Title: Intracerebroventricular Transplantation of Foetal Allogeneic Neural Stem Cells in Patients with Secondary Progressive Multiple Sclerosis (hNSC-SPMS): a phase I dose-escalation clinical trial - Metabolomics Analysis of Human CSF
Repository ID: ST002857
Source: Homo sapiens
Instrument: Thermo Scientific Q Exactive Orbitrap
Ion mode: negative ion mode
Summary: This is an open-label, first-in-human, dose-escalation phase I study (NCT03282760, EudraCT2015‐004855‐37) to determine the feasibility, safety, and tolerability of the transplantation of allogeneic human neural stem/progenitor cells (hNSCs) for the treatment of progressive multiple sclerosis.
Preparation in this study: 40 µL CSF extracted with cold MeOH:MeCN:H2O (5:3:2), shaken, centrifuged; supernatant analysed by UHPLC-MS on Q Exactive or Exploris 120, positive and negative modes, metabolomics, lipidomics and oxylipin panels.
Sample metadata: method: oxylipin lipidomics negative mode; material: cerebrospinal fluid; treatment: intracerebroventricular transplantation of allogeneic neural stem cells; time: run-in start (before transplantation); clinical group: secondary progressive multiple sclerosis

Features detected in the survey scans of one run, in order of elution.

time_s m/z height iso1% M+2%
196 427.0323 3.6e4 - -
196 193.0863 1.6e5 - -
196 255.0544 6.7e4 - -
196 301.0234 4.7e4 - -
197 292.0148 8.4e4 - -
197 370.9772 8.3e4 - -
197 300.0256 6.7e4 - -
197 359.0216 5.8e4 - -
197 293.0128 5.8e4 - -
197 399.0100 5.4e4 - -
197 684.0358 5.4e4 50 -
197 372.9728 5.2e4 36 -
197 559.9963 4.0e4 - -
197 280.9881 3.7e4 - -
197 405.0892 3.5e4 - -
197 405.0272 3.1e4 - -
197 368.9772 2.9e4 - -
197 745.1391 2.6e4 - -
197 522.0833 2.0e4 - -
197 300.0427 3.2e5 10 -
197 385.0238 3.1e5 21 9
197 316.0572 2.3e5 - -
197 287.0445 1.9e5 - -
197 357.0148 1.8e5 26 -
197 375.0245 1.6e5 28 15
197 434.9909 1.4e5 28 -
197 301.0054 1.4e5 27 18
197 686.0127 1.3e5 56 31
197 272.9925 1.3e5 - -
197 403.9458 1.3e5 24 44
197 421.0843 1.2e5 27 -
197 413.9747 1.2e5 20 -
197 527.0205 1.2e5 - -
197 454.9813 1.1e5 34 -
197 301.0404 1.1e5 - -
197 180.9725 1.1e5 - -
197 418.9621 9.6e4 - -
197 227.9858 9.4e4 - -
197 371.9752 8.8e4 - -
197 228.9832 7.8e4 - -
197 461.9598 7.4e4 - -
197 371.0661 7.2e4 - -
197 245.9964 6.9e4 - -
197 420.9584 6.6e4 41 -
197 436.9703 6.4e4 - -
197 385.0115 6.4e4 - -
197 400.9892 6.1e4 - -
197 215.0044 5.3e4 - -
197 397.0032 5.1e4 - -
197 405.0528 4.8e4 - -
197 416.9618 4.8e4 - -
197 507.0305 4.6e4 - -
197 377.0040 4.2e4 - -
197 282.9950 4.1e4 - -
197 487.9479 3.4e4 - -
197 359.0022 3.4e4 - -
197 383.0326 3.2e4 - -
197 438.9648 3.1e4 - -
197 359.0844 3.0e4 - -
197 386.0117 2.9e4 - -
197 435.0996 2.9e4 - -
197 355.0288 2.8e4 - -
197 452.9981 2.7e4 - -
197 256.2362 2.5e4 - -
197 457.9649 2.4e4 - -
197 410.9296 2.4e4 - -
197 270.2156 2.4e4 - -
197 439.9631 2.4e4 - -
197 104.9525 2.3e4 - -
197 128.9583 2.3e4 - -
197 583.9574 2.2e4 - -
197 255.1348 2.2e4 - -
197 343.0522 2.1e4 - -
197 283.0859 2.1e4 - -
197 397.9801 2.1e4 - -
197 488.9465 2.0e4 - -
197 320.0327 2.8e5 12 -
197 419.9602 1.3e5 - -
197 208.9752 1.0e5 - -
197 154.9463 9.8e4 - -
197 321.0300 9.7e4 - -
197 561.9755 6.2e4 - -
197 364.9313 5.7e4 - -
197 453.0126 4.6e4 - -
197 431.0305 4.4e4 - -
197 246.9941 4.4e4 - -
197 446.9942 3.7e4 - -
197 255.1965 3.7e4 - -
197 468.9763 3.7e4 - -
197 166.0864 3.5e4 - -
197 210.9549 3.4e4 - -
197 463.9567 3.1e4 - -
197 393.0530 2.8e4 - -
197 367.0350 2.7e4 - -
197 228.9658 2.3e4 - -
197 433.0084 2.2e4 - -
197 408.9332 2.1e4 - -
197 283.1918 2.0e4 - -
198 227.1649 1.1e5 - -
198 156.9800 3.8e4 - -
198 486.9499 2.7e4 - -
198 345.0315 2.4e4 - -
198 172.9570 2.2e4 - -
198 261.0985 3.0e4 - -
198 190.0107 2.1e4 - -
200 177.0913 3.5e4 - -
200 285.2071 2.6e4 - -
200 243.1600 7.8e4 - -
200 374.2449 2.3e4 - -
202 329.2334 2.1e5 22 -
202 136.8934 2.5e4 - -
203 729.1787 9.5e4 - -
203 381.9661 1.4e5 - -
203 535.0369 1.2e5 - -
203 225.7567 1.6e5 - -
203 485.9962 9.6e4 - -
204 355.0285 2.9e5 - -
204 218.9820 2.3e5 - -
204 375.0242 2.0e5 - -
204 357.0138 1.3e5 - -
204 243.0352 2.9e5 - -
204 221.0483 2.5e5 - -
204 285.0822 2.3e5 - -
204 158.9775 1.3e5 - -
204 593.1223 1.1e5 - -
204 242.0383 3.2e5 - -
204 150.0077 2.7e5 - -
204 151.0050 2.0e5 - -
204 657.1582 1.6e5 - -
204 118.9254 1.5e5 - -
205 464.1132 2.4e5 - -
205 284.0851 1.5e5 - -
205 192.9801 1.2e5 - -
205 146.9222 1.2e5 - -
205 173.0810 1.2e5 - -
205 135.0471 1.1e5 - -
205 149.9357 1.0e5 - -
205 351.0343 1.8e5 - -
205 463.2339 1.7e5 - -
205 150.0115 7.4e4 - -
206 535.0354 1.0e5 - -
206 121.0282 1.0e5 - -
206 779.3647 9.6e4 - -
206 149.0708 7.9e4 - -
206 382.9493 6.3e4 - -
206 484.9992 1.8e5 - -
206 530.0427 8.9e4 - -
206 137.0708 7.9e4 - -
206 201.0376 7.6e4 - -
206 431.2638 4.5e4 - -
206 373.9529 1.4e5 - -
206 309.0317 7.5e4 - -
206 330.0294 6.6e4 - -
206 381.9508 4.8e4 - -
207 581.1406 2.7e5 48 -
207 223.6765 1.5e5 - -
207 223.1176 1.2e5 - -
207 307.0469 7.0e4 - -
207 382.0024 6.7e4 - -
207 430.0060 6.4e4 - -
207 353.0130 6.1e4 - -
207 375.9501 6.1e4 - -
207 138.0548 5.0e4 - -
207 124.0503 4.5e4 - -
207 105.0444 3.7e4 - -
207 656.1603 2.0e5 - -
207 199.1332 9.1e4 - -
207 128.0340 5.6e4 - -
207 363.0427 4.1e4 - -
207 511.1170 5.2e4 - -
207 265.1424 5.0e4 - -
207 304.9140 4.1e4 - -
208 302.9848 7.5e4 - -
208 215.1284 4.5e4 - -
208 148.0505 3.4e4 - -
208 141.0909 2.6e4 - -
208 114.0740 2.2e4 - -
208 127.0864 4.2e4 - -
208 156.9981 4.1e4 - -
208 131.0336 3.4e4 - -
208 130.0496 2.3e4 - -
208 243.1600 2.7e5 - -
208 123.0551 8.3e4 - -
208 168.1020 3.5e4 - -
208 182.0815 3.1e4 - -
208 204.9660 2.5e4 - -
208 174.0010 2.4e4 - -
208 154.9951 2.2e4 - -
209 655.1597 2.9e5 - -
209 346.0538 8.4e4 - -
209 494.1097 7.4e4 27 -
209 153.1022 4.2e4 - -
209 133.0395 3.9e4 - -
209 269.1510 3.3e4 - -
209 171.0190 3.2e4 - -
209 572.1122 2.8e4 - -
209 327.2174 2.6e4 - -
209 378.9183 2.4e4 - -
209 162.8925 1.1e5 - -
209 161.8931 5.7e4 - -
209 199.9404 5.0e4 - -
209 261.9416 3.4e4 - -
209 231.9314 3.3e4 - -
209 190.9276 3.1e4 - -
209 147.0552 3.1e4 - -
209 745.1390 2.6e4 - -
209 144.9223 2.5e4 - -
209 111.0549 2.5e4 - -
209 155.0703 2.4e4 - -
209 659.1565 1.9e4 - -
209 180.9724 7.7e4 - -
209 222.9324 5.8e4 - -
209 162.0186 4.1e4 - -
209 199.0971 3.7e4 - -
209 239.1613 3.5e4 - -
209 239.6693 3.3e4 - -
209 744.1404 3.3e4 - -
209 647.1288 2.5e4 - -
209 209.0791 2.2e4 - -
209 285.1264 2.2e4 - -
210 499.0898 8.7e4 - -
210 159.1015 4.1e4 - -
210 161.0121 3.4e4 - -
210 255.1218 3.2e4 - -
210 127.0136 3.0e4 - -
210 732.1772 2.8e4 - -
210 195.1133 2.5e4 - -
210 169.0860 2.4e4 - -
210 168.0657 2.2e4 - -
210 148.9790 2.1e4 - -
210 137.0233 2.9e4 - -
210 151.0865 2.9e4 - -
210 160.9976 2.1e4 - -
210 138.0185 2.1e4 - -
210 159.8928 7.0e4 - -
210 118.9254 5.7e4 - -
210 164.8944 4.4e4 - -
210 191.9461 3.4e4 - -
210 224.6758 3.3e4 - -
210 148.9176 3.2e4 - -
210 130.9824 3.0e4 - -
210 119.0601 2.2e4 - -
210 128.0705 2.0e4 - -
210 357.1920 2.0e4 - -
211 373.0450 2.6e5 25 15
211 187.1331 1.1e5 - -
211 193.9258 5.8e4 - -
211 181.0975 3.9e4 - -
211 245.9466 3.4e4 - -
211 132.9221 3.4e4 - -
211 236.9118 2.7e4 - -
211 270.2073 1.1e5 - -
211 115.0387 9.3e4 - -
211 146.9819 7.6e4 - -
211 283.1917 4.9e4 - -
211 289.9367 1.2e5 - -
211 178.9769 6.1e4 - -
211 227.1283 4.5e4 - -
211 132.8666 4.0e4 - -
211 445.2963 3.1e4 - -
211 239.1638 2.3e4 - -
211 646.1313 2.3e4 - -
211 114.0183 2.3e4 - -
211 150.0549 2.1e4 - -
211 329.9010 2.0e4 - -
211 653.1515 2.0e4 - -
212 145.9296 3.0e4 - -
212 144.0443 2.6e4 - -
212 103.9188 2.5e4 - -
212 137.0344 2.0e4 - -
212 152.9774 2.8e4 - -
212 498.0932 7.0e4 - -
213 249.9780 1.2e5 - -
213 146.9222 8.3e4 - -
213 118.9255 5.2e4 - -
213 136.8934 2.8e4 - -
213 213.0372 2.1e4 - -
213 260.9159 2.0e4 - -
213 255.1601 4.9e4 - -
213 112.9978 2.6e4 - -
213 286.9694 2.3e4 - -
213 377.0212 2.2e4 - -
213 358.0138 2.0e4 - -
214 191.1071 4.4e4 - -
214 431.2646 3.9e4 - -
214 584.1388 3.6e4 - -
214 216.1235 3.3e4 - -
214 123.9007 3.3e4 - -
214 376.0243 3.1e4 - -
214 253.9548 2.5e4 - -
214 329.1967 2.5e4 - -
214 209.1174 2.4e4 - -
214 156.8938 7.1e4 - -
214 211.1331 5.4e4 - -
214 146.9375 3.9e4 - -
214 235.9437 3.5e4 - -
214 102.9316 2.0e4 - -
214 459.2026 1.5e5 31 -
214 645.1306 3.5e4 - -
214 207.9309 2.1e4 - -
214 206.9721 2.1e4 - -
215 223.1195 3.5e4 - -
215 176.0821 2.2e4 - -
215 309.1704 2.2e4 - -
215 227.0039 2.9e5 - -
215 144.0443 2.7e4 - -
215 208.9757 2.6e4 - -
215 351.0344 1.8e5 20 46
215 515.1214 1.6e5 27 -
215 292.9950 4.3e4 - -
215 583.1111 3.5e4 - -
215 405.0893 3.1e4 - -
216 505.0931 2.9e4 - -
216 239.9029 2.5e4 - -
216 183.1131 2.1e4 - -
216 547.0596 2.0e4 - -
216 207.1133 2.0e4 - -
216 315.0580 1.1e5 23 15
216 361.0634 4.4e4 - -
216 209.1540 2.8e4 - -
216 243.0177 3.9e4 - -
216 223.1698 2.0e4 - -
217 103.0386 1.7e5 - -
217 303.9886 9.3e4 - -
217 325.2495 6.7e4 - -
217 221.0816 2.4e5 11 -
217 601.3230 1.0e5 46 -
217 289.0690 4.3e4 - -
217 179.0704 2.6e4 - -
218 160.8917 7.0e4 - -
218 419.0509 5.0e4 - -
218 513.2833 4.9e4 - -
218 427.0320 3.5e4 - -
218 134.0460 3.0e4 - -
218 533.2393 2.9e4 - -
218 267.9287 2.5e4 - -
218 239.1649 2.1e4 - -
219 223.3748 1.9e5 13 10
219 239.4444 9.5e4 - -
219 118.9255 4.9e4 - -
219 238.6782 3.6e4 - -
219 222.6792 1.7e5 - -
219 167.0192 1.8e5 - -
219 150.0080 1.8e5 - -
219 187.0968 1.1e5 - -
219 238.6725 8.9e4 - -
219 150.0118 6.2e4 - -
219 275.0364 6.0e4 - -
219 286.0649 5.4e4 - -
219 150.9877 5.1e4 - -
219 287.0618 4.0e4 - -
219 533.0381 2.8e4 - -
219 223.1193 2.4e4 - -
219 449.1508 2.3e4 - -
220 225.1126 6.6e4 - -
220 193.0863 3.4e4 - -
220 127.0386 3.0e4 - -
220 251.1287 2.6e4 - -
220 209.0791 2.1e4 - -
220 277.0335 2.1e4 - -
220 239.1284 2.2e5 15 -
220 307.1166 4.1e4 - -
220 583.2561 3.0e4 - -
220 154.0499 2.2e4 - -
221 269.1312 5.5e4 - -
221 309.1705 2.7e4 - -
222 222.6797 9.8e4 - -
222 451.0227 4.7e4 - -
222 343.2124 2.5e4 - -
222 329.1968 2.2e4 - -
222 185.0810 3.0e4 - -
223 501.2044 4.9e4 - -
223 116.9196 5.0e4 - -
223 146.0812 2.1e4 - -
223 267.1604 2.0e4 - -
223 346.1773 3.2e4 - -
224 329.2334 2.1e5 19 -
224 227.1649 9.6e4 - -
224 255.1347 2.0e4 - -
224 197.1175 2.0e4 - -
224 301.0231 3.0e5 - -
224 367.0292 2.4e5 18 40
224 315.1368 2.2e5 15 -
224 117.9274 1.9e5 - -
224 241.0023 1.8e5 - -
224 503.2287 1.3e5 29 -
224 558.1191 1.2e5 41 -
224 259.0130 1.1e5 - -
224 421.0844 9.3e4 - -
224 334.0484 7.1e4 - -
224 323.2205 6.7e4 - -
224 145.0494 6.4e4 - -
224 411.1580 6.3e4 24 44
224 669.4378 6.2e4 39 -
224 284.9742 6.0e4 - -
224 573.3647 4.9e4 - -
224 658.1345 4.9e4 - -
224 345.2283 4.2e4 - -
224 517.2438 4.1e4 - -
224 127.0386 3.8e4 - -
